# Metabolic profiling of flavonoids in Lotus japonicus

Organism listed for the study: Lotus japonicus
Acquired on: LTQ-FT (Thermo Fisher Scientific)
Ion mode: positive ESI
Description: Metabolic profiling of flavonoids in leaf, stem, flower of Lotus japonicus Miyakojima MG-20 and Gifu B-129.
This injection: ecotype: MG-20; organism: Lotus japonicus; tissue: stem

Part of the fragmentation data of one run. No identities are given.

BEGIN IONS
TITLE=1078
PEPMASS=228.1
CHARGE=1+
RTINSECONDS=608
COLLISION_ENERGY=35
169.0 100
170.0 8
END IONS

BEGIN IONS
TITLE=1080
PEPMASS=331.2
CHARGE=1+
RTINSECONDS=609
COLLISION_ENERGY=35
128.0 12
129.0 29
154.0 7
170.0 3
185.0 100
185.7 5
186.0 8
197.9 7
203.0 33
204.0 4
211.0 7
215.0 3
231.0 4
256.1 22
257.1 3
270.1 19
271.1 3
274.2 3
284.0 3
284.8 7
288.1 10
288.9 3
289.8 2
290.1 4
290.9 3
294.9 2
300.1 3
301.9 2
311.9 3
312.7 7
313.0 8
314.0 7
END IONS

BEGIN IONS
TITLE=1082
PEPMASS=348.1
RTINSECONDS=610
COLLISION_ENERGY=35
133.0 3
135.9 100
136.9 5
187.0 3
300.9 8
301.9 4
302.9 6
305.7 3
306.0 4
306.8 7
307.7 2
328.9 5
330.0 3
330.2 2
331.0 3
END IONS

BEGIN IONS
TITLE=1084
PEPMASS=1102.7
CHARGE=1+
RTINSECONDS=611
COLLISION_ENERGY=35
391.2 5
484.8 5
485.2 11
485.4 9
486.2 10
504.0 7
606.6 5
607.2 10
632.4 7
633.2 5
647.2 24
648.2 6
665.2 100
665.7 7
666.2 35
667.1 5
745.4 6
746.6 5
834.2 5
835.3 6
859.3 8
875.1 5
892.3 19
988.4 4
1004.8 4
1043.3 36
1043.8 8
1044.2 15
1044.5 21
1045.4 9
1083.1 8
1083.3 13
1083.6 20
1084.3 10
1084.6 18
1085.5 7
END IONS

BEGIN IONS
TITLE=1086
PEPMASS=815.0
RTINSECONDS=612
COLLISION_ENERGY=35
242.0 8
244.0 8
259.8 3
340.0 3
341.9 5
343.8 15
344.1 13
345.9 18
347.8 4
404.0 3
437.9 83
438.9 16
439.9 100
440.9 13
441.9 24
455.5 5
456.9 3
457.4 9
457.8 6
458.0 3
459.5 4
531.9 11
532.8 6
533.9 12
534.8 5
535.8 4
616.9 10
618.9 10
619.2 3
621.0 3
688.5 3
708.0 3
733.9 3
744.7 3
764.9 3
768.8 6
END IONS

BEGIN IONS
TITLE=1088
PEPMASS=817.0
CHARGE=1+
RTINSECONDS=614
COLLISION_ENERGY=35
242.0 10
244.0 7
343.6 5
343.8 9
346.0 23
347.8 7
348.0 12
437.9 46
438.6 6
438.9 11
439.9 100
440.6 7
441.0 27
441.8 48
442.9 7
443.7 9
455.4 4
457.4 7
459.5 7
461.6 4
531.8 5
532.0 4
533.9 21
534.9 6
535.9 9
536.2 4
617.1 4
618.8 6
619.0 7
620.0 4
621.0 6
778.0 5
778.9 5
787.5 5
795.3 4
799.3 5
END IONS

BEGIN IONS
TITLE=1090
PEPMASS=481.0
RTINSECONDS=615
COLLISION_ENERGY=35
438.0 2
438.9 14
439.9 100
440.9 15
457.4 9
END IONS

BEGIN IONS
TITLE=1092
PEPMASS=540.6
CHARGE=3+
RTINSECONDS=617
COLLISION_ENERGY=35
387.8 2
453.5 3
474.7 3
482.4 2
485.4 3
491.1 15
491.9 7
494.7 3
497.5 7
498.1 5
498.4 5
498.6 4
499.5 2
499.7 3
509.5 6
509.7 8
509.9 9
515.8 2
521.8 8
522.6 2
522.7 3
522.9 3
523.9 6
525.6 14
525.9 5
526.1 4
555.3 3
582.6 4
626.2 3
679.7 6
680.3 3
680.8 4
736.2 100
736.8 62
737.2 34
737.7 14
END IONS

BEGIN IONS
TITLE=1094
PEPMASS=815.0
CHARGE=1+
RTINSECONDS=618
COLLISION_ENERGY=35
242.0 16
244.0 7
342.0 5
343.9 25
345.8 21
347.7 7
347.9 6
437.8 97
438.9 11
439.8 100
440.7 10
441.9 34
455.2 5
455.5 5
455.7 4
456.0 5
457.0 4
457.4 10
457.6 6
531.8 18
532.9 6
533.8 15
534.9 4
536.0 5
591.6 4
616.9 5
619.1 9
715.9 5
730.6 4
736.9 4
737.5 5
738.3 4
768.4 10
784.4 4
795.1 6
796.2 4
END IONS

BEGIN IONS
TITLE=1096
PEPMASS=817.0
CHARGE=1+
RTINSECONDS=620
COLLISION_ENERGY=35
242.0 7
259.8 4
341.9 3
343.8 9
344.9 3
345.9 15
347.9 5
438.0 39
438.9 5
439.9 100
440.9 22
441.9 40
442.6 4
442.9 4
443.8 6
457.3 3
457.5 5
457.6 7
459.3 4
459.6 5
531.9 5
533.9 14
535.0 3
535.8 4
617.0 3
618.9 5
619.2 4
621.1 4
669.9 3
679.8 3
731.8 3
765.3 3
769.6 3
786.5 3
786.9 4
798.7 4
END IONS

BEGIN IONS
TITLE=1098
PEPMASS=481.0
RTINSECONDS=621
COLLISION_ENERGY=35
437.9 3
438.9 12
439.9 100
440.9 20
456.6 3
457.5 11
458.6 3
462.8 2
END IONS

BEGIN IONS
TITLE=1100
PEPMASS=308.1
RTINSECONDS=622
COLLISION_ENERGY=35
144.0 4
162.0 30
163.0 3
175.0 8
179.0 100
180.0 8
201.9 22
202.9 3
208.0 5
209.0 8
232.9 16
233.9 2
234.1 2
237.9 2
244.0 55
245.0 15
246.0 5
265.8 37
266.7 5
266.9 5
267.8 2
279.9 49
280.9 7
281.9 4
288.9 3
290.0 6
291.0 4
END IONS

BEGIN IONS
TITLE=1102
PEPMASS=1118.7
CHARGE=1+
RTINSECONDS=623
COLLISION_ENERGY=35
610.3 10
703.0 10
882.6 5
898.7 4
931.7 7
937.0 8
971.6 5
971.8 16
975.2 14
977.4 7
994.5 6
995.1 6
1003.2 5
1003.9 9
1012.7 28
1015.6 4
1020.2 4
1027.7 18
1035.5 4
1042.9 6
1043.3 4
1046.7 19
1057.4 16
1066.5 27
1070.9 8
1072.2 15
1078.3 7
1078.9 10
1080.4 22
1081.5 7
1082.4 8
1082.8 10
1083.7 8
1099.5 6
1101.1 95
1101.4 100
END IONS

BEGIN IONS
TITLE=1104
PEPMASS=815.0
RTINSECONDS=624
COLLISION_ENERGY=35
242.0 8
286.8 3
340.0 4
341.8 4
342.1 3
343.9 18
346.0 22
348.0 6
437.9 72
438.6 6
439.1 7
439.9 100
440.9 9
441.2 7
441.9 28
455.1 3
455.4 6
455.6 5
457.3 4
457.6 9
532.0 12
533.0 5
533.7 6
534.0 9
535.6 4
535.7 3
535.9 4
617.1 7
618.9 10
721.9 4
722.5 6
722.7 5
757.9 4
767.5 5
768.5 3
797.1 4
END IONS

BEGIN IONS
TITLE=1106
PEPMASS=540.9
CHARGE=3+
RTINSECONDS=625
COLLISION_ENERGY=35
406.6 3
441.8 2
442.0 2
442.8 2
481.8 3
491.1 12
491.7 5
492.0 4
495.7 3
496.0 2
497.5 6
498.5 3
498.7 4
499.4 3
500.6 2
500.9 2
509.4 14
510.2 7
510.5 3
519.5 2
521.8 3
522.3 2
522.8 4
523.8 3
524.0 3
525.6 8
582.5 4
626.2 3
679.7 3
680.1 6
680.5 3
736.3 100
736.7 73
737.2 24
737.8 7
738.0 4
END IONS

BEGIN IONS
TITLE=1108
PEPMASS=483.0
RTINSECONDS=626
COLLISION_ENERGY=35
297.0 5
307.9 3
435.7 4
436.9 3
437.8 4
439.9 5
440.9 34
441.9 100
442.9 19
458.2 2
458.6 7
458.9 4
459.3 8
459.6 9
460.4 3
461.8 2
464.7 2
END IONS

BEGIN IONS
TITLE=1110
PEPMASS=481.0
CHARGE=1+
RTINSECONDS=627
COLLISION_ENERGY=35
437.9 2
438.9 14
439.9 100
440.9 15
456.5 2
457.1 6
457.5 9
END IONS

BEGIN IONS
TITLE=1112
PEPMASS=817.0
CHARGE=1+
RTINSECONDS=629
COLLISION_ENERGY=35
242.0 13
243.1 4
243.8 7
244.0 7
343.9 15
344.9 5
345.9 23
347.8 8
437.9 51
438.9 9
439.8 100
440.8 25
441.9 46
443.0 6
443.9 8
454.9 3
457.2 7
457.5 7
457.8 4
458.9 5
459.5 4
531.9 6
533.9 15
534.9 4
535.6 3
535.9 7
619.1 5
619.9 4
621.1 3
679.7 4
770.6 4
785.9 4
786.5 5
786.7 3
794.8 4
797.4 3
END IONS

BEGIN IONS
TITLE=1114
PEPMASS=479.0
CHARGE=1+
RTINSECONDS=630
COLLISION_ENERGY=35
432.0 2
432.9 2
436.9 2
437.9 100
438.9 17
455.5 7
456.2 2
460.7 2
461.0 2
END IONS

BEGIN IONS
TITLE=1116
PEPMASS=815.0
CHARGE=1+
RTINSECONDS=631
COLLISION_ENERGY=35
241.9 13
243.8 3
342.0 5
343.9 17
345.9 13
347.7 4
347.9 4
437.9 59
438.9 11
439.8 100
441.0 7
441.8 22
455.0 4
455.6 4
456.3 4
457.1 4
457.5 7
457.6 7
531.9 13
532.9 5
533.8 18
534.9 3
535.9 6
617.0 3
618.8 6
619.0 4
621.1 4
733.5 3
749.4 3
767.4 4
768.5 3
769.6 4
773.5 3
777.9 3
796.1 4
796.3 4
END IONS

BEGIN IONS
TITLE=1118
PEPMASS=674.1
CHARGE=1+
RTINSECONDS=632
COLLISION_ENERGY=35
231.1 5
233.1 59
234.1 11
262.3 3
295.0 12
296.9 100
297.9 27
299.0 67
314.8 7
316.6 11
345.8 7
437.9 7
438.0 6
438.9 4
439.8 46
440.7 4
441.0 7
441.9 11
457.3 6
530.8 3
577.5 8
608.8 5
613.5 3
618.3 3
622.6 4
626.4 5
627.5 8
627.7 5
628.5 4
628.8 3
629.4 3
629.5 3
632.5 7
639.5 4
650.8 5
656.3 3
END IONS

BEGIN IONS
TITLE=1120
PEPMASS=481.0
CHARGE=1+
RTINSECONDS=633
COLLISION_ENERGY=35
438.9 11
439.9 100
440.9 14
457.0 3
457.4 7
END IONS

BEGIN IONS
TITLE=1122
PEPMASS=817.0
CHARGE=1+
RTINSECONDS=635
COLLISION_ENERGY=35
242.0 7
242.2 4
244.0 7
343.6 10
343.9 9
345.0 6
345.7 17
345.9 20
347.6 4
347.9 6
437.9 43
438.7 4
438.9 4
439.8 100
440.8 19
441.9 44
442.9 4
443.7 5
443.8 8
457.3 8
531.8 7
533.7 8
533.9 11
534.1 7
534.7 4
535.6 6
535.9 6
619.0 7
620.8 4
698.8 4
720.0 5
762.1 5
769.7 4
770.4 5
777.2 4
786.8 4
END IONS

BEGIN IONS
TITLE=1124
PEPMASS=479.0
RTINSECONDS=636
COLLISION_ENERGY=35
437.9 100
438.9 17
455.0 5
455.3 8
455.6 9
END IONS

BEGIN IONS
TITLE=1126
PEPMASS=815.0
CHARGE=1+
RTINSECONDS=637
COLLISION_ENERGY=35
241.9 8
242.1 9
244.0 7
257.8 4
307.9 3
341.1 3
341.8 4
343.8 18
345.1 4
345.9 14
347.9 4
437.9 74
438.7 5
439.0 11
439.9 100
440.7 7
440.9 8
441.9 27
455.5 6
457.0 4
457.4 6
457.7 7
531.7 11
531.9 9
533.8 17
534.2 3
616.8 4
618.7 4
619.0 9
729.8 3
739.1 4
739.7 3
773.4 4
796.2 6
796.4 4
797.4 4
END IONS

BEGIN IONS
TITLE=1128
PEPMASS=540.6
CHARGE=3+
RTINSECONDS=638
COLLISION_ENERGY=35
201.1 3
456.0 4
474.6 3
482.0 2
491.2 17
491.5 15
491.8 8
493.8 3
495.7 2
497.7 14
498.1 4
498.5 6
498.9 4
499.6 3
499.8 4
504.9 2
509.5 12
509.7 10
510.1 7
520.9 3
521.7 4
522.9 3
523.1 2
525.2 7
525.5 3
525.8 10
529.0 2
582.7 4
583.1 3
626.1 2
626.3 3
679.8 5
680.4 3
736.4 100
736.7 71
737.3 35
END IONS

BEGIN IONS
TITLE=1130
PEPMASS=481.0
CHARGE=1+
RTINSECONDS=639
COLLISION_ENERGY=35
308.0 3
438.9 11
439.9 100
440.9 15
456.7 2
457.5 8
END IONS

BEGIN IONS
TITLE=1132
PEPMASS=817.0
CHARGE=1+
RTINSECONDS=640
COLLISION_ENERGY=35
241.8 10
244.0 7
344.0 19
345.9 21
347.8 8
437.9 40
438.9 15
439.9 100
440.8 22
441.9 44
442.6 3
442.9 5
456.4 3
456.8 3
457.1 4
457.6 6
459.4 4
531.8 4
532.0 3
533.8 15
534.5 3
534.8 5
535.6 7
535.9 7
537.9 3
619.1 7
622.2 3
679.3 4
679.8 3
717.7 4
720.7 3
722.8 4
725.0 3
743.6 3
770.4 4
795.6 3
END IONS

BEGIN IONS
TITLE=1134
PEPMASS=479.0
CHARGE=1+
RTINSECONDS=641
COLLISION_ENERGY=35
437.9 100
438.8 15
455.5 7
456.7 2
END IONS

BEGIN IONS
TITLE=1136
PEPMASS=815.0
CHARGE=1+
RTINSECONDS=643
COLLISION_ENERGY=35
241.9 8
244.0 5
341.8 4
343.8 18
345.5 6
345.9 16
437.9 86
438.9 26
439.9 100
440.9 12
441.9 36
455.1 4
455.6 8
456.9 3
457.2 13
457.6 5
459.9 4
531.8 10
532.0 7
533.5 3
533.9 10
534.1 9
535.7 3
536.1 3
551.6 3
617.1 4
617.8 3
619.0 9
620.9 7
621.9 3
686.1 4
717.7 6
720.5 4
722.6 4
737.8 4
772.4 3
END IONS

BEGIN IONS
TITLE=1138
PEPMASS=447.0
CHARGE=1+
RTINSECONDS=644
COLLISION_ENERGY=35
163.8 2
209.9 15
211.8 7
212.1 3
250.8 2
251.0 2
278.9 3
312.9 20
322.9 4
340.8 8
356.5 3
356.9 8
384.8 10
401.4 3
401.8 5
410.8 9
427.9 3
428.8 100
429.8 15
END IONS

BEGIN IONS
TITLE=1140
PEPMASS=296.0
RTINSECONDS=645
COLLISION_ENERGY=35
189.9 8
205.8 7
233.9 100
234.9 7
235.9 3
249.0 2
249.8 4
250.9 3
251.7 2
277.8 36
278.8 4
END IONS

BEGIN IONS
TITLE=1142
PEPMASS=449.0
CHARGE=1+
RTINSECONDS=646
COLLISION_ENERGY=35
209.8 3
211.9 10
252.9 4
280.8 3
313.8 2
314.9 12
315.9 5
324.7 5
341.9 3
342.7 11
342.9 12
343.8 3
358.8 10
385.8 4
386.8 12
387.8 3
403.7 3
411.9 3
412.8 7
413.9 4
428.8 3
429.8 26
430.8 100
431.8 21
END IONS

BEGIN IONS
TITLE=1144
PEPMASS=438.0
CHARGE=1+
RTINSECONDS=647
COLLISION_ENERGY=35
304.8 3
314.9 2
332.9 6
341.0 3
376.8 4
377.0 3
393.9 100
394.9 9
402.9 8
418.8 8
419.8 9
420.8 73
END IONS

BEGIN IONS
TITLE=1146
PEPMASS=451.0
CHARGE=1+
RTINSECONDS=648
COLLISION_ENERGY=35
254.9 3
282.7 3
282.9 3
315.9 4
316.9 13
318.0 2
326.8 4
343.9 4
344.9 10
359.8 3
360.8 9
370.9 2
387.6 3
387.9 3
388.8 8
413.9 4
414.9 9
430.9 4
431.8 42
432.8 100
433.8 11
END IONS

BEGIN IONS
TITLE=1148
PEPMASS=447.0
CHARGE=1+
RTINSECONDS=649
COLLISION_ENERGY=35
209.8 12
211.9 4
250.9 3
278.9 2
312.8 13
313.8 2
322.8 3
340.9 9
356.8 7
384.8 12
385.8 2
401.8 3
410.8 8
427.8 2
428.8 100
429.8 11
END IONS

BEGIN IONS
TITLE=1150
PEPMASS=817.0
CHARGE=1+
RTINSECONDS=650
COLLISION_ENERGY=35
241.9 7
244.0 5
343.9 10
345.9 16
347.9 7
437.9 42
438.9 9
439.8 100
440.6 12
440.9 11
441.9 39
442.8 3
443.0 2
443.8 4
444.0 4
455.1 2
455.5 3
457.5 7
458.6 2
459.3 3
459.6 3
531.8 5
533.9 11
534.8 3
535.0 3
535.9 5
536.2 3
617.0 2
618.0 2
619.0 6
621.0 2
END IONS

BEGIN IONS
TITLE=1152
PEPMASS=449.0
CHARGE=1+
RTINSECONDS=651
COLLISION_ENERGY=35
211.9 6
252.8 3
280.6 2
280.9 3
313.9 2
314.9 13
316.0 3
324.8 4
342.9 10
343.9 4
358.8 7
359.9 2
385.8 3
386.8 11
387.9 2
412.9 9
413.9 2
428.8 2
429.8 25
430.8 100
431.8 25
END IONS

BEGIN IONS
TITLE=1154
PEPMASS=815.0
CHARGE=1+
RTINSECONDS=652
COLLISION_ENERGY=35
242.0 11
244.0 4
341.8 3
343.9 17
345.0 2
345.9 17
347.0 2
347.9 5
437.9 91
438.9 14
439.9 100
440.9 9
441.9 21
455.4 5
457.4 6
531.9 13
532.8 3
533.1 2
533.9 13
617.0 5
618.0 3
619.1 5
621.0 3
END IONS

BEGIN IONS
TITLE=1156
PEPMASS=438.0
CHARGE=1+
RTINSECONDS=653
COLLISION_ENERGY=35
304.9 3
332.8 6
348.8 2
376.8 3
393.8 100
394.9 15
402.9 8
418.7 6
418.9 5
419.7 6
420.0 5
420.8 64
END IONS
